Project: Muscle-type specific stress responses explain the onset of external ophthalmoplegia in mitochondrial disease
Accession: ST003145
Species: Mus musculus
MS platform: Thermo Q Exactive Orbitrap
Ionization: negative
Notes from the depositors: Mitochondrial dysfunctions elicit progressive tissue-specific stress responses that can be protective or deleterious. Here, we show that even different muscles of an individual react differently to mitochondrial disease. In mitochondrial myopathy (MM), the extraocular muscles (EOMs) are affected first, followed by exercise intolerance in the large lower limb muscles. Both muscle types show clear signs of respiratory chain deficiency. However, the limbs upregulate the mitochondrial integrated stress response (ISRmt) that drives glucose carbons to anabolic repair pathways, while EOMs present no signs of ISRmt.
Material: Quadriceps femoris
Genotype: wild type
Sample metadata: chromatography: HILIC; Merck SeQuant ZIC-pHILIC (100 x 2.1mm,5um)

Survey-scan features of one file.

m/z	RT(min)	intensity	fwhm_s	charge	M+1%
75.009	12.30	5.3e5	19	-	-
103.041	12.30	3.4e5	15	-	-
74.025	12.32	3.7e5	19	-	-
168.981	12.36	4.0e5	8	-	-
184.986	12.36	3.6e5	11	-	-
209.030	12.38	1.1e6	25	-	-
115.040	12.38	2.7e5	11	-	-
59.014	12.42	3.0e6	18	-	-
85.030	12.42	3.6e5	7	-	-
165.041	12.44	6.8e5	25	-	-
103.015	12.44	6.7e5	6	-	-
89.047	12.46	3.9e5	46	-	-
61.005	12.52	6.2e6	6	-	-
62.013	12.52	4.2e5	14	-	-
247.057	12.56	5.3e5	7	-	-
256.236	12.58	4.1e5	30	-	-
114.056	12.58	3.5e5	24	-	-
167.504	12.66	1.6e6	9	-	-
88.988	12.66	1.4e6	12	-	-
91.022	12.66	4.9e5	23	-	-
74.994	12.66	3.3e5	11	-	-
306.077	12.68	3.3e5	11	-	-
60.981	12.71	6.8e6	5	-	-
61.006	12.73	7.4e6	8	-	-
138.971	12.73	4.0e5	11	-	-
227.202	12.73	2.6e5	17	-	-
101.061	12.75	3.4e5	20	-	-
85.030	12.77	5.1e5	18	-	-
194.928	12.79	6.5e6	10	-	-
173.009	12.79	4.7e6	12	1	10
129.019	12.79	1.8e6	11	-	-
129.056	12.79	3.9e5	61	-	-
59.997	12.79	3.0e5	12	-	-
196.923	12.81	6.7e5	8	-	-
98.956	12.81	5.4e5	8	-	-
71.014	12.81	3.3e5	10	-	-
194.937	12.83	8.4e5	14	-	-
143.108	12.83	3.7e5	11	-	-
256.236	12.85	3.1e5	6	-	-
60.981	12.87	8.4e6	11	-	-
103.041	12.91	2.3e5	15	-	-
191.020	12.97	8.6e6	73	1	8
117.020	12.99	3.2e5	12	-	-
84.009	13.01	2.0e6	297	-	-
230.530	13.01	4.0e5	11	-	-
59.014	13.07	2.9e6	45	-	-
194.947	13.07	1.3e6	40	-	-
89.047	13.07	4.5e5	46	-	-
89.003	13.11	3.4e5	26	-	-
91.668	13.17	2.2e5	16	-	-
227.202	13.19	2.8e5	12	-	-
101.025	13.23	3.1e5	16	-	-
64.001	13.23	2.8e5	10	-	-
292.923	13.25	5.8e5	19	-	-
96.970	13.27	7.8e6	10	-	-
59.985	13.29	4.5e5	69	-	-
101.061	13.31	3.4e5	45	-	-
115.040	13.39	2.9e5	21	-	-
59.014	13.41	2.8e6	13	-	-
256.236	13.45	2.9e5	17	-	-
96.970	13.49	6.4e6	17	-	-
143.108	13.49	2.7e5	37	-	-
101.025	13.55	3.8e5	6	-	-
103.041	13.55	3.6e5	52	-	-
89.027	13.57	4.4e5	6	-	-
129.019	13.59	4.2e5	13	-	-
136.950	13.59	1.9e5	6	-	-
90.972	13.63	1.8e5	15	-	-
61.006	13.70	4.1e6	6	-	-
59.014	13.72	2.8e6	14	-	-
96.970	13.74	5.1e6	6	-	-
59.014	13.84	2.8e6	7	-	-
345.214	13.86	2.7e5	7	-	-
283.264	13.88	5.6e5	39	-	-
60.998	13.90	2.0e6	16	-	-
61.004	13.90	1.7e6	6	-	-
256.236	13.94	2.9e5	25	-	-
60.980	13.96	3.9e6	6	-	-
131.083	13.96	3.7e5	9	-	-
157.123	14.02	6.4e5	20	-	-
292.923	14.06	4.2e5	36	-	-
143.108	14.06	2.9e5	17	-	-
59.014	14.08	3.0e6	30	-	-
213.079	14.08	2.6e5	7	-	-
60.981	14.14	7.1e6	12	-	-
114.056	14.14	2.6e5	28	-	-
163.061	14.16	2.4e5	14	-	-
60.980	14.18	6.2e6	5	-	-
62.013	14.18	4.4e5	33	-	-
176.936	14.18	4.3e5	20	-	-
60.021	14.18	3.8e5	14	-	-
96.970	14.26	4.6e6	57	-	-
59.025	14.26	5.3e5	23	-	-
156.012	14.30	2.4e5	12	-	-
60.996	14.36	3.4e6	6	-	-
89.047	14.36	4.1e5	37	-	-
59.985	14.38	3.4e5	25	-	-
62.013	14.40	3.8e5	12	-	-
61.005	14.42	5.6e6	5	-	-
59.014	14.42	2.9e6	14	-	-
347.040	14.44	3.2e5	18	-	-
60.980	14.46	5.1e6	6	-	-
60.942	14.46	9.5e5	26	-	-
61.999	14.46	3.5e5	5	-	-
60.998	14.48	2.4e6	18	-	-
136.949	14.48	3.2e5	12	-	-
60.981	14.50	7.6e6	5	-	-
114.056	14.50	3.3e5	13	-	-
61.007	14.54	7.9e5	10	-	-
101.061	14.56	3.6e5	19	-	-
256.236	14.56	2.7e5	13	-	-
60.021	14.60	3.6e5	41	-	-
90.972	14.74	2.4e5	19	-	-
60.988	14.76	1.9e6	10	-	-
89.047	14.78	3.6e5	36	-	-
283.264	14.78	2.4e5	13	-	-
60.989	14.80	1.9e6	16	-	-
61.005	14.82	6.1e6	5	-	-
59.985	14.82	4.3e5	27	-	-
115.040	14.82	3.5e5	7	-	-
59.025	14.84	5.2e5	26	-	-
94.993	14.88	3.4e5	23	-	-
89.021	14.88	3.2e5	6	-	-
114.056	14.97	2.3e5	8	-	-
59.014	14.99	3.0e6	14	-	-
85.030	14.99	2.9e5	30	-	-
145.098	15.03	3.1e6	7	-	-
60.990	15.03	2.4e6	11	-	-
60.980	15.05	2.8e6	7	-	-
145.098	15.09	3.1e6	7	-	-
256.236	15.09	1.9e5	7	-	-
133.014	15.13	4.0e5	36	-	-
61.012	15.15	5.1e5	12	-	-
89.022	15.15	4.8e5	7	-	-
89.047	15.19	3.7e5	44	-	-
101.061	15.19	3.4e5	15	-	-
101.025	15.25	2.7e5	80	-	-
143.108	15.29	3.0e5	34	-	-
59.997	15.31	4.2e5	163	-	-
85.030	15.31	2.3e5	8	-	-
103.041	15.33	2.4e5	20	-	-
60.930	15.37	4.9e5	11	-	-
283.264	15.37	2.2e5	6	-	-
60.989	15.39	1.8e6	13	-	-
59.985	15.41	3.4e5	13	-	-
101.061	15.53	3.3e5	13	-	-
60.998	15.57	2.6e6	7	-	-
114.056	15.57	3.0e5	21	-	-
131.083	15.65	5.5e5	17	-	-
173.105	15.69	5.1e6	17	1	9
89.047	15.69	4.3e5	64	-	-
133.014	15.69	3.4e5	23	-	-
74.025	15.69	2.4e5	14	-	-
85.030	15.75	2.6e5	9	-	-
101.061	15.77	2.6e5	17	-	-
89.003	15.78	3.0e5	14	-	-
60.999	15.80	1.2e6	9	-	-
60.021	15.80	4.1e5	272	-	-
192.023	15.90	3.5e5	13	-	-
89.021	15.96	5.4e5	13	-	-
59.014	16.08	2.9e6	35	-	-
103.041	16.20	4.3e5	51	-	-
143.108	16.34	2.8e5	10	-	-
59.014	16.36	3.0e6	8	-	-
60.981	16.38	4.2e6	7	-	-
59.997	16.38	2.8e5	17	-	-
61.006	16.40	6.5e6	8	-	-
60.998	16.44	2.1e6	14	-	-
60.988	16.44	1.7e6	19	-	-
121.030	16.44	7.0e5	29	-	-
101.025	16.44	3.4e5	11	-	-
59.985	16.46	4.2e5	60	-	-
115.040	16.52	3.8e5	34	-	-
85.030	16.56	2.8e5	23	-	-
60.988	16.62	1.8e6	14	-	-
89.047	16.62	3.6e5	41	-	-
101.025	16.72	3.2e5	13	-	-
74.025	16.76	2.2e5	8	-	-
59.014	16.80	3.1e6	38	-	-
143.108	16.94	2.7e5	11	-	-
101.025	16.96	3.9e5	14	-	-
136.950	16.96	2.7e5	30	-	-
74.025	16.98	3.4e5	11	-	-
60.981	17.08	7.2e6	7	-	-
75.009	17.14	5.4e5	53	-	-
101.061	17.14	4.6e5	90	-	-
80.965	17.14	4.0e5	56	-	-
59.014	17.16	3.0e6	8	-	-
91.029	17.16	6.2e5	13	-	-
59.025	17.16	5.7e5	39	-	-
61.005	17.28	2.6e6	4	-	-
103.041	17.30	3.9e5	59	-	-
136.950	17.34	4.6e5	23	-	-
60.980	17.36	8.3e6	5	-	-
143.108	17.36	2.7e5	23	-	-
60.988	17.42	1.8e6	11	-	-
194.946	17.42	4.1e5	10	-	-
59.014	17.44	3.0e6	61	-	-
74.994	17.48	6.9e5	22	-	-
115.040	17.50	3.2e5	37	-	-
